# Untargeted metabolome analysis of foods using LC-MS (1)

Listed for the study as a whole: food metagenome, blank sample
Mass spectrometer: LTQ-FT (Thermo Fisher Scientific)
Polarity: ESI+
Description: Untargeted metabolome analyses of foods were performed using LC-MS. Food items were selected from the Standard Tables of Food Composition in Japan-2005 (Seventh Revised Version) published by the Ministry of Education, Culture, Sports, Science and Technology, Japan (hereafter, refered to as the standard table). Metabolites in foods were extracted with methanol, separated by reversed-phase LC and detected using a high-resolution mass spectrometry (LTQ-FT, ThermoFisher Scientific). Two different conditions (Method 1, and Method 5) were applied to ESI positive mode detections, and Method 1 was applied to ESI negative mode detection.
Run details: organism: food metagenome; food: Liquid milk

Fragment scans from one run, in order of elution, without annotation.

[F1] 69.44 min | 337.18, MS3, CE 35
| ProductMz | rel_int |
| ---: | ---: |
| 106.8811 | 5.1 |
| 146.9987 | 4.2 |
| 187.1491 | 10.1 |
| 231.1459 | 16.6 |
| 235.3289 | 11.6 |
| 239.2391 | 21.8 |
| 243.2914 | 19.8 |
| 257.1744 | 5.1 |
| 295.2557 | 31.8 |
| 319.3691 | 100.0 |

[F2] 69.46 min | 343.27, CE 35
| ProductMz | rel_int |
| ---: | ---: |
| 301.9578 | 4.1 |
| 307.0934 | 3.3 |
| 325.2065 | 100.0 |
| 326.2068 | 3.8 |

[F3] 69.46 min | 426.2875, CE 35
| ProductMz | rel_int |
| ---: | ---: |
| 167.2173 | 39.9 |
| 245.2393 | 23.5 |
| 357.2427 | 26.8 |
| 373.2799 | 34.5 |
| 380.1198 | 53.4 |
| 385.3018 | 51.0 |
| 391.0551 | 85.4 |
| 395.1234 | 26.5 |
| 408.4496 | 100.0 |
| 409.4653 | 52.9 |

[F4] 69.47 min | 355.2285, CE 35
| ProductMz | rel_int |
| ---: | ---: |
| 105.1321 | 3.5 |
| 109.1420 | 4.1 |
| 165.1913 | 4.1 |
| 224.8913 | 8.0 |
| 295.3415 | 4.9 |
| 301.2432 | 4.8 |
| 313.2329 | 9.1 |
| 313.9087 | 12.9 |
| 337.3310 | 100.0 |
| 338.2767 | 3.7 |

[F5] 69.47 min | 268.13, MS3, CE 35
| ProductMz | rel_int |
| ---: | ---: |
| 212.0106 | 100.0 |
| 252.2603 | 4.5 |

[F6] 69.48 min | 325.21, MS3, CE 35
| ProductMz | rel_int |
| ---: | ---: |
| 109.0572 | 4.1 |
| 151.0706 | 6.9 |
| 159.0343 | 6.9 |
| 169.0426 | 8.8 |
| 183.0832 | 5.9 |
| 209.1917 | 5.1 |
| 210.9284 | 9.9 |
| 247.2527 | 10.2 |
| 279.2066 | 13.4 |
| 307.3072 | 100.0 |

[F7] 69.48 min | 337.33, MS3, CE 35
| ProductMz | rel_int |
| ---: | ---: |
| 131.1024 | 21.4 |
| 173.2399 | 22.3 |
| 191.0312 | 15.6 |
| 241.3287 | 19.5 |
| 243.2610 | 31.5 |
| 251.2604 | 14.7 |
| 261.2415 | 12.8 |
| 301.1488 | 32.4 |
| 309.4005 | 17.7 |
| 319.2690 | 100.0 |

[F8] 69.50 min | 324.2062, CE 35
| ProductMz | rel_int |
| ---: | ---: |
| 268.2449 | 100.0 |

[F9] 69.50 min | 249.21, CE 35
| ProductMz | rel_int |
| ---: | ---: |
| 101.0119 | 6.2 |
| 114.8425 | 27.1 |
| 116.8802 | 9.7 |
| 121.1444 | 3.4 |
| 173.0001 | 100.0 |
| 174.8635 | 12.8 |
| 202.9262 | 3.7 |
| 213.1606 | 3.5 |
| 221.2236 | 4.4 |
| 231.0974 | 21.8 |

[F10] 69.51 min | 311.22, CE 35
| ProductMz | rel_int |
| ---: | ---: |
| 197.0578 | 2.7 |
| 206.8844 | 2.8 |
| 247.2738 | 2.6 |
| 251.0900 | 4.8 |
| 253.2762 | 2.4 |
| 265.2249 | 4.8 |
| 268.2291 | 2.1 |
| 269.9584 | 4.1 |
| 275.2872 | 12.8 |
| 293.2056 | 100.0 |

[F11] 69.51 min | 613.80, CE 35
| ProductMz | rel_int |
| ---: | ---: |
| 298.8993 | 100.0 |
| 315.1268 | 17.3 |
| 347.2118 | 13.5 |
| 418.0720 | 15.8 |
| 475.3272 | 46.5 |
| 483.3290 | 37.2 |
| 560.1685 | 65.3 |
| 577.1243 | 31.6 |
| 578.2159 | 65.5 |
| 590.9794 | 85.4 |

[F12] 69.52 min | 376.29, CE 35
| ProductMz | rel_int |
| ---: | ---: |
| 221.1740 | 17.9 |
| 273.2045 | 16.1 |
| 291.2802 | 37.8 |
| 309.2546 | 13.6 |
| 340.4016 | 21.5 |
| 341.2516 | 37.4 |
| 344.9802 | 28.3 |
| 358.0038 | 32.6 |
| 359.0439 | 100.0 |
| 367.7193 | 35.9 |

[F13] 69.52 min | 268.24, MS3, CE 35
| ProductMz | rel_int |
| ---: | ---: |
| 166.1444 | 2.5 |
| 212.0838 | 100.0 |
| 252.1970 | 5.9 |

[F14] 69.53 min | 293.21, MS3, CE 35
| ProductMz | rel_int |
| ---: | ---: |
| 119.1535 | 15.0 |
| 164.8650 | 10.2 |
| 169.2430 | 12.2 |
| 213.2530 | 16.5 |
| 221.1289 | 8.8 |
| 229.2511 | 7.4 |
| 239.4441 | 9.3 |
| 247.1129 | 11.3 |
| 265.2713 | 5.7 |
| 275.2302 | 100.0 |

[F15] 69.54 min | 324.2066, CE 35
| ProductMz | rel_int |
| ---: | ---: |
| 212.1676 | 4.2 |
| 268.2391 | 100.0 |

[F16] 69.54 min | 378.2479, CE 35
| ProductMz | rel_int |
| ---: | ---: |
| 137.1087 | 13.5 |
| 144.8626 | 12.1 |
| 217.0097 | 10.9 |
| 230.2234 | 11.1 |
| 273.1378 | 23.9 |
| 288.9392 | 17.4 |
| 329.1050 | 17.5 |
| 342.9475 | 75.2 |
| 360.2702 | 100.0 |
| 361.2560 | 19.0 |

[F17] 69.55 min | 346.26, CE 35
| ProductMz | rel_int |
| ---: | ---: |
| 222.9442 | 19.8 |
| 237.2608 | 22.0 |
| 248.1105 | 28.5 |
| 275.2806 | 100.0 |
| 279.2469 | 34.2 |
| 293.3680 | 67.0 |
| 297.1141 | 47.2 |
| 298.9825 | 26.4 |
| 311.1411 | 46.6 |
| 328.0857 | 70.2 |

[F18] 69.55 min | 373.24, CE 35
| ProductMz | rel_int |
| ---: | ---: |
| 143.1416 | 3.8 |
| 196.8731 | 5.0 |
| 223.2029 | 4.3 |
| 239.2036 | 7.4 |
| 243.0880 | 6.2 |
| 273.3288 | 3.7 |
| 279.2567 | 4.0 |
| 336.2318 | 3.8 |
| 337.3661 | 13.3 |
| 355.2209 | 100.0 |

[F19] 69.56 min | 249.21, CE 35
| ProductMz | rel_int |
| ---: | ---: |
| 101.0365 | 2.6 |
| 114.8602 | 22.6 |
| 116.9216 | 7.4 |
| 172.9246 | 100.0 |
| 175.0930 | 14.5 |
| 188.8498 | 2.7 |
| 193.0809 | 2.8 |
| 213.1329 | 3.4 |
| 215.1544 | 3.3 |
| 230.9498 | 11.3 |

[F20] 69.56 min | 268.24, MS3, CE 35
| ProductMz | rel_int |
| ---: | ---: |
| 212.1313 | 100.0 |
| 252.1728 | 5.4 |

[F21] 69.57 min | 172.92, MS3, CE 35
| ProductMz | rel_int |
| ---: | ---: |
| 58.9088 | 95.9 |
| 154.6228 | 100.0 |

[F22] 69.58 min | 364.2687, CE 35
| ProductMz | rel_int |
| ---: | ---: |
| 163.1641 | 12.7 |
| 183.2061 | 7.9 |
| 260.1872 | 12.0 |
| 277.1971 | 12.6 |
| 299.2892 | 8.9 |
| 305.2590 | 100.0 |
| 317.2858 | 8.4 |
| 335.4072 | 8.4 |
| 343.1669 | 24.9 |
| 347.3811 | 51.2 |

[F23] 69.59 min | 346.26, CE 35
| ProductMz | rel_int |
| ---: | ---: |
| 169.2195 | 100.0 |
| 197.2207 | 77.6 |
| 198.0596 | 33.8 |
| 235.1153 | 75.0 |
| 251.1093 | 50.1 |
| 279.2798 | 86.9 |
| 293.3493 | 41.1 |
| 297.3364 | 80.8 |
| 328.3836 | 90.3 |
| 329.3499 | 68.7 |

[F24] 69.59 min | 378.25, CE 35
| ProductMz | rel_int |
| ---: | ---: |
| 136.9463 | 21.5 |
| 181.1716 | 43.4 |
| 222.8078 | 16.1 |
| 288.1750 | 20.2 |
| 295.2172 | 20.9 |
| 329.1798 | 25.0 |
| 333.3784 | 19.3 |
| 342.9189 | 36.4 |
| 359.9204 | 74.3 |
| 361.2613 | 100.0 |

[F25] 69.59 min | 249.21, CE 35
| ProductMz | rel_int |
| ---: | ---: |
| 114.8668 | 27.2 |
| 116.9266 | 9.4 |
| 135.0346 | 3.5 |
| 172.9032 | 100.0 |
| 175.2049 | 4.3 |
| 190.9160 | 4.0 |
| 193.1865 | 3.2 |
| 221.1807 | 3.2 |
| 228.8145 | 5.1 |
| 230.9548 | 17.7 |

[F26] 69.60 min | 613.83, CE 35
| ProductMz | rel_int |
| ---: | ---: |
| 339.2410 | 36.9 |
| 359.2784 | 50.8 |
| 476.7369 | 58.2 |
| 484.0360 | 31.9 |
| 595.3437 | 100.0 |
| 596.4169 | 52.5 |
| 597.7700 | 35.4 |

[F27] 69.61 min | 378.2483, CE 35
| ProductMz | rel_int |
| ---: | ---: |
| 128.9810 | 32.0 |
| 147.0844 | 17.4 |
| 165.1645 | 16.6 |
| 186.8465 | 15.4 |
| 293.3308 | 17.6 |
| 342.3741 | 53.3 |
| 343.0224 | 22.9 |
| 360.0997 | 55.4 |
| 361.2306 | 100.0 |
| 363.1830 | 25.7 |

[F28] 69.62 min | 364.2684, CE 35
| ProductMz | rel_int |
| ---: | ---: |
| 108.9588 | 10.7 |
| 163.1195 | 32.6 |
| 218.9953 | 12.2 |
| 247.1266 | 14.3 |
| 277.2067 | 22.0 |
| 295.2305 | 16.8 |
| 305.0839 | 91.6 |
| 323.2062 | 9.1 |
| 346.0621 | 59.9 |
| 347.1833 | 100.0 |

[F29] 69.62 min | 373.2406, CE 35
| ProductMz | rel_int |
| ---: | ---: |
| 160.9778 | 9.2 |
| 183.2278 | 6.2 |
| 202.9826 | 10.9 |
| 207.2368 | 4.2 |
| 278.7906 | 10.0 |
| 285.1403 | 4.3 |
| 299.3329 | 7.2 |
| 327.3394 | 5.7 |
| 337.3013 | 25.3 |
| 355.1818 | 100.0 |

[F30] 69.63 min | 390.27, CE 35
| ProductMz | rel_int |
| ---: | ---: |
| 263.1613 | 2.5 |
| 304.2998 | 2.3 |
| 323.2120 | 6.6 |
| 327.1400 | 5.1 |
| 340.1945 | 2.7 |
| 341.3532 | 100.0 |
| 355.1223 | 32.5 |
| 359.0455 | 20.3 |
| 372.1018 | 19.7 |
| 372.9958 | 27.9 |

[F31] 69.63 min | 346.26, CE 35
| ProductMz | rel_int |
| ---: | ---: |
| 122.9458 | 50.5 |
| 136.8634 | 46.7 |
| 235.2310 | 35.8 |
| 249.1980 | 60.5 |
| 250.2802 | 48.8 |
| 275.0871 | 49.0 |
| 279.0532 | 39.3 |
| 303.1913 | 30.2 |
| 326.9921 | 43.9 |
| 329.3567 | 100.0 |

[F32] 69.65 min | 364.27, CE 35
| ProductMz | rel_int |
| ---: | ---: |
| 120.8712 | 22.4 |
| 132.8904 | 22.6 |
| 136.9871 | 17.9 |
| 223.2379 | 25.1 |
| 283.0898 | 15.6 |
| 305.1339 | 56.4 |
| 327.9860 | 19.8 |
| 331.7902 | 34.9 |
| 346.1546 | 99.3 |
| 347.1917 | 100.0 |

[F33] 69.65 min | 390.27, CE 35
| ProductMz | rel_int |
| ---: | ---: |
| 249.1621 | 8.8 |
| 295.1327 | 20.3 |
| 337.2764 | 5.0 |
| 341.3983 | 100.0 |
| 349.2672 | 4.7 |
| 355.1953 | 21.9 |
| 359.2517 | 5.7 |
| 362.4236 | 6.3 |
| 372.6917 | 18.8 |
| 373.3962 | 22.3 |

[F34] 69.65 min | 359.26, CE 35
| ProductMz | rel_int |
| ---: | ---: |
| 247.3055 | 6.3 |
| 251.0486 | 21.6 |
| 261.3009 | 7.6 |
| 264.0655 | 7.4 |
| 284.8167 | 5.6 |
| 285.8892 | 14.0 |
| 292.1533 | 15.2 |
| 313.2043 | 8.5 |
| 323.3368 | 21.4 |
| 341.3044 | 100.0 |

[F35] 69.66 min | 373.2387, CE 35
| ProductMz | rel_int |
| ---: | ---: |
| 169.0787 | 6.6 |
| 229.0031 | 8.4 |
| 281.2124 | 22.2 |
| 287.0093 | 8.7 |
| 327.3609 | 7.4 |
| 331.7227 | 6.3 |
| 337.4135 | 8.1 |
| 341.8653 | 9.4 |
| 353.0379 | 6.8 |
| 355.1727 | 100.0 |

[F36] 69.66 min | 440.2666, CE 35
| ProductMz | rel_int |
| ---: | ---: |
| 157.1789 | 8.3 |
| 253.2770 | 17.8 |
| 269.9424 | 42.6 |
| 281.7381 | 8.3 |
| 339.0891 | 15.3 |
| 384.0764 | 21.5 |
| 397.4471 | 18.5 |
| 404.4005 | 12.0 |
| 422.4496 | 100.0 |
| 423.3645 | 19.6 |

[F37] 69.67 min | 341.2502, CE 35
| ProductMz | rel_int |
| ---: | ---: |
| 135.0504 | 2.7 |
| 217.1423 | 3.4 |
| 231.0854 | 2.5 |
| 245.2139 | 3.4 |
| 246.9309 | 3.4 |
| 262.1176 | 3.3 |
| 299.7893 | 4.2 |
| 323.3175 | 100.0 |

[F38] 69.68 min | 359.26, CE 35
| ProductMz | rel_int |
| ---: | ---: |
| 200.1389 | 3.4 |
| 201.1230 | 2.1 |
| 318.0079 | 2.7 |
| 323.3821 | 13.8 |
| 324.1864 | 6.4 |
| 340.6503 | 6.0 |
| 341.3464 | 100.0 |

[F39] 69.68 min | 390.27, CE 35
| ProductMz | rel_int |
| ---: | ---: |
| 171.0437 | 5.2 |
| 255.1888 | 7.6 |
| 299.7519 | 5.4 |
| 323.2487 | 5.5 |
| 341.2436 | 100.0 |
| 354.8051 | 5.0 |
| 355.4384 | 10.7 |
| 356.3298 | 5.0 |
| 359.1128 | 19.8 |
| 373.2456 | 17.1 |

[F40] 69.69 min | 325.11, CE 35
| ProductMz | rel_int |
| ---: | ---: |
| 212.1323 | 2.9 |
| 268.1477 | 100.0 |
| 269.2382 | 42.0 |
| 288.9586 | 4.4 |
| 307.2633 | 11.9 |

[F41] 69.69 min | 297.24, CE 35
| ProductMz | rel_int |
| ---: | ---: |
| 113.0358 | 2.5 |
| 197.1076 | 6.9 |
| 199.0919 | 3.9 |
| 224.7421 | 2.4 |
| 239.1493 | 2.9 |
| 251.0888 | 9.5 |
| 261.1765 | 9.2 |
| 265.2340 | 2.2 |
| 279.2199 | 100.0 |

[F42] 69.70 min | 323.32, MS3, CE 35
| ProductMz | rel_int |
| ---: | ---: |
| 121.0289 | 18.9 |
| 123.0833 | 21.9 |
| 135.0205 | 45.5 |
| 155.0699 | 40.8 |
| 183.1375 | 53.3 |
| 197.2968 | 29.9 |
| 247.2047 | 52.8 |
| 267.1652 | 32.3 |
| 281.3564 | 39.5 |
| 305.1519 | 100.0 |

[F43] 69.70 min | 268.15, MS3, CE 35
| ProductMz | rel_int |
| ---: | ---: |
| 212.1259 | 100.0 |
| 252.1785 | 4.0 |

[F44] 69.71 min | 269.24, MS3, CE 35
| ProductMz | rel_int |
| ---: | ---: |
| 212.0642 | 24.9 |
| 213.1516 | 100.0 |
| 253.2394 | 4.2 |

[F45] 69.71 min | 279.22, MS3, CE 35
| ProductMz | rel_int |
| ---: | ---: |
| 94.8656 | 10.1 |
| 119.0058 | 9.6 |
| 132.9958 | 16.7 |
| 134.9079 | 15.4 |
| 169.0267 | 12.9 |
| 221.2015 | 10.2 |
| 223.2146 | 12.3 |
| 241.1612 | 12.8 |
| 243.2853 | 18.8 |
| 261.2175 | 100.0 |

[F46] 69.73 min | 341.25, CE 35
| ProductMz | rel_int |
| ---: | ---: |
| 122.8479 | 2.5 |
| 163.0031 | 2.7 |
| 211.1005 | 2.2 |
| 238.1363 | 2.9 |
| 305.3748 | 2.2 |
| 323.3251 | 100.0 |

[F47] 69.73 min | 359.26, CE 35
| ProductMz | rel_int |
| ---: | ---: |
| 135.0473 | 3.2 |
| 171.0056 | 4.4 |
| 251.2522 | 15.0 |
| 264.0387 | 3.7 |
| 290.9857 | 12.0 |
| 317.8942 | 12.9 |
| 323.2003 | 13.0 |
| 328.2471 | 2.9 |
| 341.3297 | 100.0 |
| 342.3304 | 12.6 |

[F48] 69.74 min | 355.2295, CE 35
| ProductMz | rel_int |
| ---: | ---: |
| 167.1509 | 2.6 |
| 245.2169 | 4.8 |
| 263.2462 | 4.4 |
| 309.8524 | 3.2 |
| 312.2545 | 3.0 |
| 313.1591 | 3.3 |
| 339.3000 | 100.0 |
| 340.2574 | 3.3 |

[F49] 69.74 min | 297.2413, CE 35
| ProductMz | rel_int |
| ---: | ---: |
| 108.9443 | 3.7 |
| 185.1531 | 5.3 |
| 196.7899 | 6.1 |
| 208.9829 | 2.6 |
| 221.0155 | 5.1 |
| 239.2478 | 3.6 |
| 279.1786 | 100.0 |
| 287.9752 | 8.7 |

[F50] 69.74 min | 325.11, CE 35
| ProductMz | rel_int |
| ---: | ---: |
| 212.1859 | 9.6 |
| 213.2357 | 3.5 |
| 264.8348 | 2.0 |
| 266.8133 | 2.2 |
| 268.2271 | 100.0 |
| 269.2735 | 99.8 |
| 271.0350 | 5.8 |
| 279.2795 | 2.7 |
| 307.0998 | 26.1 |
| 308.0909 | 2.5 |

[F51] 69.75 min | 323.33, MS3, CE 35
| ProductMz | rel_int |
| ---: | ---: |
| 108.9446 | 16.8 |
| 155.3753 | 13.4 |
| 181.1111 | 27.9 |
| 182.9162 | 26.2 |
| 197.0001 | 15.1 |
| 205.0978 | 16.7 |
| 237.2624 | 13.7 |
| 277.4825 | 14.8 |
| 281.0569 | 18.0 |
| 305.1696 | 100.0 |

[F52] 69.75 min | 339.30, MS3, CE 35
| ProductMz | rel_int |
| ---: | ---: |
| 105.2904 | 17.0 |
| 151.1370 | 10.6 |
| 219.2097 | 15.1 |
| 225.0602 | 18.4 |
| 245.1799 | 19.5 |
| 253.2341 | 12.4 |
| 258.9773 | 25.4 |
| 297.0602 | 29.2 |
| 311.0690 | 22.5 |
| 321.3657 | 100.0 |

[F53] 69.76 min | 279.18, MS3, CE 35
| ProductMz | rel_int |
| ---: | ---: |
| 80.8516 | 15.3 |
| 109.0810 | 14.6 |
| 134.6886 | 19.3 |
| 137.1168 | 13.4 |
| 169.1229 | 16.1 |
| 203.2105 | 13.6 |
| 221.1353 | 24.2 |
| 236.9655 | 15.6 |
| 243.3096 | 19.3 |
| 261.3000 | 100.0 |

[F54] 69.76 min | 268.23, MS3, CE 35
| ProductMz | rel_int |
| ---: | ---: |
| 212.1332 | 100.0 |
| 213.0952 | 5.6 |
| 252.1785 | 6.0 |

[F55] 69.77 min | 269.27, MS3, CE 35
| ProductMz | rel_int |
| ---: | ---: |
| 212.1639 | 46.6 |
| 213.1725 | 100.0 |
| 253.1764 | 15.5 |

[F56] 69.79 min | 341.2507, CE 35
| ProductMz | rel_int |
| ---: | ---: |
| 149.0659 | 2.0 |
| 183.0790 | 2.2 |
| 231.2836 | 2.7 |
| 247.2515 | 4.4 |
| 294.9424 | 3.3 |
| 299.2863 | 2.6 |
| 305.1808 | 10.1 |
| 323.2688 | 100.0 |

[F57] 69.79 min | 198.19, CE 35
| ProductMz | rel_int |
| ---: | ---: |
| 83.0338 | 69.8 |
| 96.9216 | 85.7 |
| 99.9844 | 31.1 |
| 107.0564 | 37.8 |
| 114.1275 | 100.0 |
| 122.9114 | 25.7 |
| 128.0270 | 25.2 |
| 134.9661 | 29.3 |
| 163.0886 | 28.3 |
| 179.9507 | 52.2 |

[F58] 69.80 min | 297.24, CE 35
| ProductMz | rel_int |
| ---: | ---: |
| 196.9409 | 5.1 |
| 237.1346 | 5.7 |
| 238.9810 | 3.8 |
| 242.9329 | 4.2 |
| 269.0634 | 3.9 |
| 279.1542 | 100.0 |

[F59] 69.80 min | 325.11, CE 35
| ProductMz | rel_int |
| ---: | ---: |
| 162.9732 | 2.7 |
| 211.9563 | 5.3 |
| 247.1150 | 3.2 |
| 268.1432 | 70.3 |
| 269.2746 | 100.0 |
| 289.1342 | 12.0 |
| 307.2063 | 22.6 |
| 308.0685 | 3.9 |

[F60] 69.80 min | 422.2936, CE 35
| ProductMz | rel_int |
| ---: | ---: |
| 175.0258 | 56.9 |
| 299.1292 | 31.1 |
| 337.3932 | 57.9 |
| 341.3183 | 88.2 |
| 355.1532 | 29.9 |
| 356.9664 | 59.1 |
| 386.2679 | 30.5 |
| 387.4091 | 70.2 |
| 392.6680 | 100.0 |
| 404.0904 | 36.8 |

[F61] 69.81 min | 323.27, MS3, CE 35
| ProductMz | rel_int |
| ---: | ---: |
| 169.1945 | 8.1 |
| 182.8469 | 31.9 |
| 215.0664 | 6.7 |
| 245.3816 | 15.3 |
| 261.1768 | 7.5 |
| 266.1841 | 8.3 |
| 278.9959 | 7.4 |
| 281.2156 | 17.9 |
| 294.7445 | 18.6 |
| 305.2034 | 100.0 |

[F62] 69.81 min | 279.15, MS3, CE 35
| ProductMz | rel_int |
| ---: | ---: |
| 119.1734 | 54.2 |
| 133.1579 | 82.0 |
| 136.8778 | 34.0 |
| 165.2635 | 18.4 |
| 182.9837 | 31.5 |
| 203.1921 | 77.9 |
| 221.3977 | 100.0 |
| 223.1811 | 31.5 |
| 243.2822 | 49.0 |
| 252.1490 | 32.8 |

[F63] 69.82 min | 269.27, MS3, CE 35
| ProductMz | rel_int |
| ---: | ---: |
| 211.9088 | 21.4 |
| 213.0379 | 100.0 |
| 252.0439 | 5.0 |
| 253.0434 | 17.2 |

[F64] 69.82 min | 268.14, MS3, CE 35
| ProductMz | rel_int |
| ---: | ---: |
| 212.0865 | 100.0 |
| 252.0035 | 23.5 |

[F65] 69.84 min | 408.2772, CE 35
| ProductMz | rel_int |
| ---: | ---: |
| 178.9335 | 22.6 |
| 260.2110 | 17.6 |
| 269.0877 | 27.2 |
| 337.2393 | 100.0 |
| 343.2276 | 21.0 |
| 355.3316 | 98.6 |
| 372.3657 | 25.2 |
| 373.2298 | 18.8 |
| 390.3326 | 75.5 |
| 391.4612 | 19.5 |

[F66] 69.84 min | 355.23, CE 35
| ProductMz | rel_int |
| ---: | ---: |
| 156.9490 | 2.4 |
| 187.1096 | 2.3 |
| 225.1299 | 3.9 |
| 264.1909 | 2.6 |
| 309.1322 | 4.2 |
| 313.8445 | 18.7 |
| 337.2888 | 100.0 |

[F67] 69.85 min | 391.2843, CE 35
| ProductMz | rel_int |
| ---: | ---: |
| 149.0842 | 13.8 |
| 166.8972 | 34.9 |
| 170.8412 | 13.3 |
| 189.0613 | 22.6 |
| 260.9509 | 50.0 |
| 279.0779 | 26.9 |
| 331.9863 | 13.3 |
| 343.3175 | 100.0 |
| 356.9501 | 29.4 |
| 374.9057 | 9.6 |

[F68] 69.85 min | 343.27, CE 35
| ProductMz | rel_int |
| ---: | ---: |
| 162.9726 | 2.2 |
| 271.8635 | 2.3 |
| 289.6913 | 4.1 |
| 307.0693 | 3.8 |
| 325.2788 | 100.0 |

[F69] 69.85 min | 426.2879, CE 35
| ProductMz | rel_int |
| ---: | ---: |
| 132.9433 | 27.5 |
| 211.0590 | 11.2 |
| 255.1998 | 11.7 |
| 339.1991 | 22.6 |
| 363.2368 | 11.2 |
| 380.9334 | 14.1 |
| 389.7506 | 16.3 |
| 391.1292 | 13.9 |
| 404.0845 | 10.8 |
| 408.0765 | 100.0 |

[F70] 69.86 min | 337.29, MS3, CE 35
| ProductMz | rel_int |
| ---: | ---: |
| 181.0212 | 8.6 |
| 201.1035 | 8.2 |
| 203.2180 | 11.2 |
| 210.9753 | 9.2 |
| 241.1492 | 8.1 |
| 243.1889 | 19.0 |
| 261.1724 | 11.3 |
| 295.3889 | 17.5 |
| 301.1035 | 7.6 |
| 319.3383 | 100.0 |

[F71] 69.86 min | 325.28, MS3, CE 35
| ProductMz | rel_int |
| ---: | ---: |
| 109.1684 | 10.9 |
| 137.1177 | 13.5 |
| 154.9503 | 16.1 |
| 159.0654 | 13.6 |
| 170.7606 | 19.5 |
| 183.0740 | 16.5 |
| 184.9402 | 12.2 |
| 207.0643 | 11.5 |
| 247.2708 | 49.6 |
| 307.3286 | 100.0 |

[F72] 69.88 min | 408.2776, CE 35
| ProductMz | rel_int |
| ---: | ---: |
| 209.2340 | 26.9 |
| 240.8654 | 26.8 |
| 323.3930 | 24.0 |
| 334.2326 | 19.4 |
| 337.2987 | 79.6 |
| 341.3303 | 31.2 |
| 355.2186 | 27.3 |
| 359.8063 | 42.5 |
| 373.2885 | 100.0 |
| 390.6534 | 80.6 |

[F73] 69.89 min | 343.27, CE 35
| ProductMz | rel_int |
| ---: | ---: |
| 307.3574 | 2.2 |
| 325.2299 | 100.0 |
| 326.1298 | 2.3 |

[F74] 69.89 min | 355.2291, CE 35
| ProductMz | rel_int |
| ---: | ---: |
| 161.1017 | 3.7 |
| 259.2773 | 5.8 |
| 295.1646 | 8.7 |
| 313.7071 | 19.2 |
| 331.7230 | 4.9 |
| 337.2626 | 100.0 |
| 346.1942 | 7.4 |

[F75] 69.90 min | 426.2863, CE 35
| ProductMz | rel_int |
| ---: | ---: |
| 200.1212 | 47.9 |
| 227.2217 | 21.5 |
| 284.7101 | 52.6 |
| 290.2042 | 21.2 |
| 294.9988 | 19.8 |
| 331.2939 | 86.2 |
| 341.3025 | 30.8 |
| 390.3198 | 66.7 |
| 408.3505 | 100.0 |
| 409.4576 | 66.4 |

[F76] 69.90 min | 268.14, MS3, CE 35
| ProductMz | rel_int |
| ---: | ---: |
| 183.1401 | 2.9 |
| 212.0548 | 100.0 |
| 252.2392 | 3.9 |

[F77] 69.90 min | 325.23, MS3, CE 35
| ProductMz | rel_int |
| ---: | ---: |
| 136.9350 | 10.6 |
| 155.0933 | 26.8 |
| 209.1657 | 9.1 |
| 247.1730 | 55.9 |
| 251.0845 | 14.6 |
| 257.4644 | 8.1 |
| 269.3689 | 20.4 |
| 279.1918 | 10.9 |
| 297.0647 | 8.6 |
| 307.2624 | 100.0 |

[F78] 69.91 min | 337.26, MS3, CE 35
| ProductMz | rel_int |
| ---: | ---: |
| 100.8674 | 21.8 |
| 173.1233 | 20.6 |
| 181.0438 | 20.6 |
| 199.0389 | 13.0 |
| 243.2517 | 11.9 |
| 245.3343 | 14.7 |
| 267.3863 | 17.2 |
| 283.3917 | 14.6 |
| 309.2654 | 32.4 |
| 319.2910 | 100.0 |

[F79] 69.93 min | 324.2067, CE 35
| ProductMz | rel_int |
| ---: | ---: |
| 212.1699 | 3.1 |
| 268.1387 | 100.0 |

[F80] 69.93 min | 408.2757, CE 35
| ProductMz | rel_int |
| ---: | ---: |
| 263.1642 | 15.1 |
| 265.3045 | 12.2 |
| 341.1464 | 60.0 |
| 345.8861 | 13.5 |
| 357.3018 | 13.2 |
| 359.1435 | 16.2 |
| 372.2691 | 34.5 |
| 377.3276 | 21.1 |
| 390.3747 | 100.0 |
| 391.0811 | 39.9 |

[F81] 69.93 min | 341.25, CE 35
| ProductMz | rel_int |
| ---: | ---: |
| 325.2362 | 100.0 |

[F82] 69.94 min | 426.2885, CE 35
| ProductMz | rel_int |
| ---: | ---: |
| 153.1568 | 22.3 |
| 185.1517 | 41.4 |
| 243.0181 | 40.0 |
| 299.0119 | 33.3 |
| 385.1694 | 30.8 |
| 391.2274 | 29.0 |
| 394.7210 | 45.4 |
| 408.2732 | 100.0 |
| 409.3316 | 83.8 |
| 416.8329 | 74.9 |

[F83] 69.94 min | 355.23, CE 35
| ProductMz | rel_int |
| ---: | ---: |
| 189.0809 | 2.4 |
| 253.1198 | 2.5 |
| 261.2234 | 2.3 |
| 313.8052 | 14.4 |
| 329.0539 | 5.9 |
| 337.3290 | 100.0 |

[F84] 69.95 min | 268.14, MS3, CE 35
| ProductMz | rel_int |
| ---: | ---: |
| 212.1587 | 100.0 |
| 252.1457 | 7.5 |

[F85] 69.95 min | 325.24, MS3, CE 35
| ProductMz | rel_int |
| ---: | ---: |
| 142.8906 | 7.5 |
| 163.0643 | 8.2 |
| 171.0172 | 12.9 |
| 184.2130 | 7.7 |
| 185.2904 | 16.2 |
| 191.5236 | 13.7 |
| 193.1534 | 7.3 |
| 243.3099 | 6.5 |
| 247.2067 | 8.2 |
| 307.2678 | 100.0 |

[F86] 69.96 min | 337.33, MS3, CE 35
| ProductMz | rel_int |
| ---: | ---: |
| 147.1552 | 22.5 |
| 154.9250 | 13.5 |
| 163.3554 | 15.2 |
| 223.3352 | 14.0 |
| 239.1266 | 20.3 |
| 243.2476 | 19.8 |
| 248.9848 | 22.2 |
| 257.2159 | 37.4 |
| 283.1218 | 28.3 |
| 319.3299 | 100.0 |

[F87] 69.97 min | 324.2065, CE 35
| ProductMz | rel_int |
| ---: | ---: |
| 212.1235 | 4.0 |
| 268.2275 | 100.0 |

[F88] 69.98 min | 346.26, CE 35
| ProductMz | rel_int |
| ---: | ---: |
| 204.9495 | 30.4 |
| 250.1161 | 23.0 |
| 286.1282 | 100.0 |
| 297.1856 | 25.7 |
| 303.3701 | 35.7 |
| 310.1106 | 24.2 |
| 311.1301 | 33.7 |
| 314.9600 | 60.8 |
| 328.1771 | 97.9 |
| 329.2473 | 71.9 |

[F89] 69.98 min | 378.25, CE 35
| ProductMz | rel_int |
| ---: | ---: |
| 128.0123 | 10.6 |
| 137.0340 | 17.8 |
| 165.1511 | 13.0 |
| 220.9324 | 14.4 |
| 255.0174 | 15.6 |
| 315.6749 | 13.2 |
| 337.1830 | 17.5 |
| 342.9625 | 45.6 |
| 360.0780 | 100.0 |
| 361.0749 | 69.3 |

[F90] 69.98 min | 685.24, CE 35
| ProductMz | rel_int |
| ---: | ---: |
| 245.2162 | 33.3 |
| 384.9260 | 31.1 |
| 430.2505 | 53.0 |
| 468.6923 | 21.8 |
| 475.8956 | 33.3 |
| 552.7059 | 100.0 |
| 564.0009 | 28.7 |
| 590.2208 | 78.1 |
| 649.9088 | 89.6 |
| 650.6219 | 43.7 |

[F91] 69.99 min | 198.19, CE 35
| ProductMz | rel_int |
| ---: | ---: |
| 68.9634 | 33.3 |
| 81.0193 | 37.9 |
| 82.9936 | 100.0 |
| 93.0415 | 52.3 |
| 96.9726 | 79.8 |
| 107.0381 | 43.2 |
| 111.0544 | 31.2 |
| 128.1428 | 23.6 |
| 155.9175 | 25.2 |
| 180.0904 | 37.3 |

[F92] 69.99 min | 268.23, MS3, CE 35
| ProductMz | rel_int |
| ---: | ---: |
| 212.0609 | 100.0 |
| 252.1908 | 8.0 |

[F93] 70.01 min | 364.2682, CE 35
| ProductMz | rel_int |
| ---: | ---: |
| 113.0667 | 7.8 |
| 141.1359 | 5.9 |
| 202.8813 | 4.8 |
| 211.0080 | 14.1 |
| 245.0287 | 10.3 |
| 305.2217 | 24.7 |
| 327.7741 | 8.5 |
| 346.2163 | 54.2 |
| 347.2330 | 100.0 |
| 355.1671 | 13.4 |

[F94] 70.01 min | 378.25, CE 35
| ProductMz | rel_int |
| ---: | ---: |
| 147.0753 | 21.7 |
| 150.9925 | 33.7 |
| 183.0766 | 19.6 |
| 216.2650 | 22.4 |
| 259.1916 | 26.7 |
| 288.9683 | 24.1 |
| 329.2971 | 60.7 |
| 343.1372 | 42.3 |
| 360.2003 | 100.0 |
| 361.1397 | 84.2 |

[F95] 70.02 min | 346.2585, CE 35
| ProductMz | rel_int |
| ---: | ---: |
| 151.0760 | 25.8 |
| 221.9450 | 30.3 |
| 235.2911 | 27.3 |
| 241.1948 | 55.1 |
| 251.1782 | 30.9 |
| 275.2184 | 91.1 |
| 297.2426 | 100.0 |
| 310.7642 | 40.8 |
| 328.1271 | 73.8 |
| 329.2786 | 40.4 |

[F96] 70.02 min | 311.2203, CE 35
| ProductMz | rel_int |
| ---: | ---: |
| 166.0653 | 4.6 |
| 211.2061 | 4.5 |
| 222.9101 | 3.7 |
| 227.2281 | 3.2 |
| 246.8742 | 7.3 |
| 251.0961 | 4.1 |
| 253.0633 | 6.5 |
| 265.1697 | 4.3 |
| 275.0143 | 12.7 |
| 293.2350 | 100.0 |

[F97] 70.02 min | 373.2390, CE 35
| ProductMz | rel_int |
| ---: | ---: |
| 187.1730 | 9.0 |
| 197.2442 | 10.0 |
| 200.1652 | 7.9 |
| 279.3456 | 15.5 |
| 281.2877 | 4.1 |
| 332.0079 | 14.2 |
| 339.2748 | 4.8 |
| 355.1881 | 100.0 |
| 355.8152 | 6.2 |
| 364.1997 | 25.5 |

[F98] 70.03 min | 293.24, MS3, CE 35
| ProductMz | rel_int |
| ---: | ---: |
| 192.9109 | 84.8 |
| 235.1296 | 25.0 |
| 257.1765 | 21.8 |
| 275.4176 | 100.0 |

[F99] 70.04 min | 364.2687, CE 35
| ProductMz | rel_int |
| ---: | ---: |
| 216.0955 | 23.8 |
| 238.8077 | 39.6 |
| 265.0502 | 23.0 |
| 283.2047 | 29.7 |
| 295.2479 | 19.4 |
| 305.1687 | 59.2 |
| 329.0400 | 30.5 |
| 333.0632 | 18.8 |
| 346.2022 | 61.1 |
| 347.1611 | 100.0 |

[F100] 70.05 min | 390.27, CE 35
| ProductMz | rel_int |
| ---: | ---: |
| 205.0639 | 2.0 |
| 291.2635 | 2.8 |
| 341.2314 | 100.0 |
| 345.0599 | 3.2 |
| 355.2586 | 31.9 |
| 359.0052 | 6.0 |
| 370.1664 | 2.9 |
| 372.8059 | 23.0 |
